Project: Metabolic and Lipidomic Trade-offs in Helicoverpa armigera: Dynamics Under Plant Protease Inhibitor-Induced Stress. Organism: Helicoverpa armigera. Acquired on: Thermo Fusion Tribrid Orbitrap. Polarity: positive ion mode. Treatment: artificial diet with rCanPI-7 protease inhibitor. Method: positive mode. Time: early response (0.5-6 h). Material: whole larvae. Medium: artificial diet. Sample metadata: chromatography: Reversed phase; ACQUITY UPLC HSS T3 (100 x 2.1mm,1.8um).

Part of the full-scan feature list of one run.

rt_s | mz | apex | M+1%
803 | 821.630 | 1.0e5 | -
804 | 715.546 | 7.7e5 | 54
804 | 341.304 | 3.7e5 | -
804 | 625.576 | 3.3e5 | -
804 | 783.534 | 3.2e5 | 37
804 | 663.532 | 2.8e5 | -
804 | 670.598 | 2.6e5 | 35
804 | 920.790 | 2.4e5 | 56
804 | 839.673 | 2.3e5 | 63
804 | 818.683 | 2.2e5 | -
804 | 925.746 | 1.3e5 | -
804 | 773.504 | 1.0e5 | -
804 | 919.507 | 9.6e4 | -
804 | 1037.627 | 9.3e4 | -
804 | 339.289 | 8.9e4 | -
804 | 511.829 | 7.3e4 | -
806 | 869.723 | 1.0e6 | 68
806 | 673.574 | 4.4e5 | 46
806 | 768.650 | 4.2e5 | 64
806 | 1058.687 | 2.4e5 | 56
806 | 829.679 | 2.0e5 | 69
806 | 705.517 | 1.6e5 | -
806 | 881.663 | 1.6e5 | 71
806 | 391.284 | 1.6e5 | -
806 | 843.707 | 1.5e5 | 69
806 | 696.613 | 1.3e5 | -
808 | 775.669 | 9.7e5 | 57
808 | 728.655 | 5.0e5 | 42
808 | 802.669 | 3.6e5 | -
808 | 907.679 | 2.6e5 | 53
808 | 883.721 | 2.2e5 | -
808 | 702.639 | 1.3e5 | -
808 | 467.301 | 1.3e5 | -
808 | 599.503 | 1.0e5 | -
808 | 720.686 | 8.8e4 | -
808 | 622.577 | 8.1e4 | -
810 | 897.744 | 3.9e5 | -
810 | 926.780 | 3.0e5 | 55
810 | 1050.844 | 2.4e5 | 78
810 | 954.788 | 2.2e5 | -
810 | 228.190 | 2.2e5 | -
810 | 985.707 | 2.0e5 | 88
810 | 638.644 | 1.9e5 | -
810 | 228.193 | 1.3e5 | -
810 | 228.440 | 1.2e5 | -
810 | 953.792 | 1.1e5 | -
810 | 362.926 | 1.1e5 | -
810 | 630.549 | 8.6e4 | -
810 | 293.247 | 8.2e4 | -
810 | 353.232 | 7.8e4 | -
812 | 764.655 | 1.1e6 | 54
812 | 912.810 | 3.0e5 | -
812 | 911.808 | 2.1e5 | -
812 | 822.718 | 2.0e5 | -
812 | 533.340 | 1.8e5 | -
812 | 690.572 | 1.5e5 | -
812 | 712.681 | 9.6e4 | -
812 | 938.780 | 9.5e4 | -
812 | 772.681 | 9.4e4 | -
814 | 812.676 | 1.8e5 | -
814 | 858.754 | 1.7e5 | 53
814 | 740.677 | 1.4e5 | 55
814 | 555.354 | 1.2e5 | -
814 | 797.651 | 7.3e4 | -
814 | 806.567 | 6.1e4 | -
814 | 383.331 | 5.2e4 | -
815 | 635.597 | 1.5e5 | -
815 | 498.901 | 8.2e4 | -
815 | 311.258 | 7.3e4 | -
817 | 879.705 | 1.1e6 | 60
817 | 774.637 | 7.8e5 | 44
817 | 710.629 | 7.1e5 | 44
817 | 848.734 | 6.0e5 | 65
817 | 736.645 | 4.5e5 | 43
817 | 905.721 | 4.0e5 | 65
817 | 937.826 | 3.9e5 | 36
817 | 855.744 | 3.7e5 | 57
817 | 689.569 | 3.5e5 | -
817 | 610.577 | 2.9e5 | 39
817 | 636.592 | 2.7e5 | 42
817 | 721.577 | 2.5e5 | 44
817 | 893.789 | 2.2e5 | -
817 | 810.718 | 1.8e5 | 66
817 | 882.763 | 1.8e5 | -
817 | 652.624 | 1.7e5 | 58
817 | 890.724 | 1.7e5 | -
817 | 967.790 | 1.6e5 | 65
817 | 866.772 | 1.4e5 | -
817 | 872.769 | 1.3e5 | -
817 | 823.721 | 1.2e5 | -
817 | 715.585 | 1.0e5 | -
817 | 720.651 | 9.8e4 | -
817 | 584.561 | 9.4e4 | -
817 | 984.798 | 8.6e4 | -
817 | 895.679 | 7.9e4 | -
817 | 653.565 | 7.4e4 | -
817 | 831.666 | 6.1e4 | -
819 | 960.824 | 3.1e5 | -
819 | 832.702 | 1.9e5 | 54
819 | 1010.815 | 1.7e5 | 58
819 | 784.681 | 1.6e5 | 48
819 | 853.689 | 1.5e5 | 70
819 | 566.889 | 7.4e4 | -
819 | 488.872 | 7.0e4 | -
819 | 226.951 | 6.9e4 | -
819 | 1029.850 | 5.1e4 | -
821 | 838.629 | 4.7e5 | 52
821 | 700.624 | 2.6e5 | 57
821 | 809.651 | 1.8e5 | 42
821 | 846.292 | 1.4e5 | 61
821 | 945.754 | 7.6e4 | -
823 | 652.660 | 5.7e5 | 47
823 | 841.689 | 4.7e5 | 58
823 | 810.697 | 2.9e5 | 39
823 | 845.723 | 2.3e5 | -
823 | 883.680 | 1.5e5 | 63
823 | 305.268 | 1.4e5 | -
823 | 698.629 | 9.4e4 | -
825 | 935.710 | 1.2e6 | 59
825 | 906.259 | 3.5e5 | 84
825 | 319.284 | 2.4e5 | -
825 | 511.327 | 1.9e5 | -
825 | 977.694 | 1.8e5 | 64
825 | 724.645 | 1.4e5 | -
827 | 871.739 | 1.1e6 | 63
827 | 914.835 | 1.0e6 | -
827 | 909.695 | 8.5e5 | 64
827 | 791.636 | 8.3e5 | 27
827 | 814.692 | 4.5e5 | 67
827 | 987.724 | 3.9e5 | 54
827 | 1052.860 | 3.3e5 | 77
827 | 1026.845 | 2.5e5 | 67
827 | 914.697 | 2.4e5 | -
827 | 956.805 | 2.3e5 | -
827 | 228.697 | 2.3e5 | -
827 | 222.190 | 2.2e5 | -
827 | 955.811 | 2.1e5 | -
827 | 708.650 | 1.9e5 | -
827 | 889.689 | 1.8e5 | -
827 | 615.498 | 1.8e5 | -
827 | 228.948 | 1.6e5 | -
827 | 222.440 | 1.5e5 | -
827 | 889.701 | 1.4e5 | -
827 | 824.734 | 1.3e5 | -
827 | 489.816 | 1.1e5 | -
827 | 465.143 | 8.6e4 | -
827 | 556.441 | 8.4e4 | -
828 | 897.754 | 1.1e6 | -
828 | 888.714 | 7.2e5 | -
828 | 940.797 | 6.9e5 | -
828 | 928.796 | 5.5e5 | -
828 | 228.693 | 3.4e5 | -
828 | 858.718 | 3.3e5 | 62
828 | 961.708 | 3.0e5 | 85
828 | 446.119 | 2.6e5 | -
828 | 750.660 | 2.3e5 | 64
828 | 228.944 | 2.0e5 | -
828 | 770.666 | 2.0e5 | -
828 | 222.193 | 1.6e5 | -
828 | 202.077 | 1.5e5 | -
828 | 601.519 | 1.4e5 | -
828 | 577.367 | 1.3e5 | -
828 | 222.444 | 1.3e5 | -
828 | 575.503 | 1.1e5 | -
828 | 954.813 | 9.6e4 | -
828 | 1123.699 | 9.0e4 | -
828 | 447.347 | 8.2e4 | -
828 | 951.681 | 8.1e4 | -
830 | 914.738 | 5.8e5 | -
830 | 914.712 | 4.4e5 | 40
830 | 868.680 | 3.8e5 | 67
830 | 812.702 | 2.4e5 | -
830 | 670.634 | 2.2e5 | 41
830 | 962.838 | 2.0e5 | 87
830 | 526.431 | 1.6e5 | -
830 | 445.288 | 1.3e5 | -
830 | 1055.712 | 1.0e5 | -
830 | 315.253 | 8.8e4 | -
830 | 914.880 | 8.2e4 | -
832 | 840.707 | 7.0e5 | 61
832 | 802.691 | 6.3e5 | 51
832 | 696.650 | 6.0e5 | 46
832 | 766.671 | 4.4e5 | 48
832 | 197.081 | 2.1e5 | -
832 | 701.605 | 1.9e5 | -
832 | 777.679 | 1.8e5 | -
832 | 740.654 | 1.7e5 | -
832 | 897.695 | 1.6e5 | 55
832 | 713.550 | 1.5e5 | -
832 | 741.658 | 1.3e5 | -
832 | 645.488 | 1.3e5 | -
832 | 822.634 | 1.1e5 | -
832 | 826.671 | 1.0e5 | -
832 | 577.425 | 9.6e4 | -
832 | 860.771 | 8.4e4 | -
832 | 203.165 | 8.0e4 | -
832 | 203.413 | 6.8e4 | -
834 | 850.749 | 1.0e6 | 67
834 | 881.721 | 7.0e5 | -
834 | 866.723 | 5.3e5 | 55
